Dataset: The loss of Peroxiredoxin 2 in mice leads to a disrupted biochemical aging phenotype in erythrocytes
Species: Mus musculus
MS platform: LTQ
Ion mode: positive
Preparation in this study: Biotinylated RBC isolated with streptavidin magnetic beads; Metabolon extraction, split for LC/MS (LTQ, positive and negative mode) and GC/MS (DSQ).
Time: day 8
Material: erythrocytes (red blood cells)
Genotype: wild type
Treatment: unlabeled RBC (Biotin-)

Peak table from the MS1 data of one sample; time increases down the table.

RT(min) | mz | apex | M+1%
5.56 | 402.5 | 3.3e4 | -
5.56 | 796.1 | 2.6e4 | -
5.56 | 676.4 | 2.6e4 | -
5.56 | 802.6 | 2.5e4 | -
5.56 | 691.7 | 2.4e4 | -
5.56 | 902.4 | 2.2e4 | -
5.56 | 515.2 | 1.8e4 | -
5.56 | 624.6 | 1.6e4 | -
5.56 | 555.3 | 1.6e4 | -
5.56 | 219.2 | 1.5e4 | -
5.56 | 611.4 | 1.0e4 | -
5.56 | 341.3 | 6.8e4 | -
5.56 | 809.9 | 4.3e4 | -
5.56 | 578.4 | 4.1e4 | -
5.56 | 564.2 | 3.7e4 | -
5.56 | 381.3 | 3.5e4 | -
5.56 | 339.3 | 2.9e4 | -
5.56 | 677.7 | 2.4e4 | -
5.56 | 237.3 | 1.9e4 | -
5.56 | 684.2 | 1.9e4 | -
5.56 | 373.3 | 1.8e4 | -
5.56 | 699.6 | 1.8e4 | -
5.56 | 310.3 | 1.3e4 | -
5.57 | 869.5 | 5.2e4 | -
5.57 | 328.1 | 4.7e4 | -
5.57 | 340.4 | 3.0e4 | -
5.57 | 490.3 | 2.9e4 | -
5.57 | 622.4 | 2.9e4 | -
5.57 | 487.4 | 2.6e4 | -
5.57 | 460.3 | 1.6e4 | -
5.57 | 657.3 | 1.6e4 | -
5.58 | 870.5 | 5.8e4 | 61
5.58 | 695.3 | 3.1e4 | -
5.58 | 452.2 | 2.1e4 | -
5.58 | 658.4 | 1.9e4 | -
5.58 | 492.3 | 1.5e4 | -
5.58 | 832.1 | 7.2e4 | -
5.58 | 544.4 | 6.6e4 | -
5.58 | 506.1 | 5.9e4 | 49
5.58 | 635.1 | 2.7e4 | -
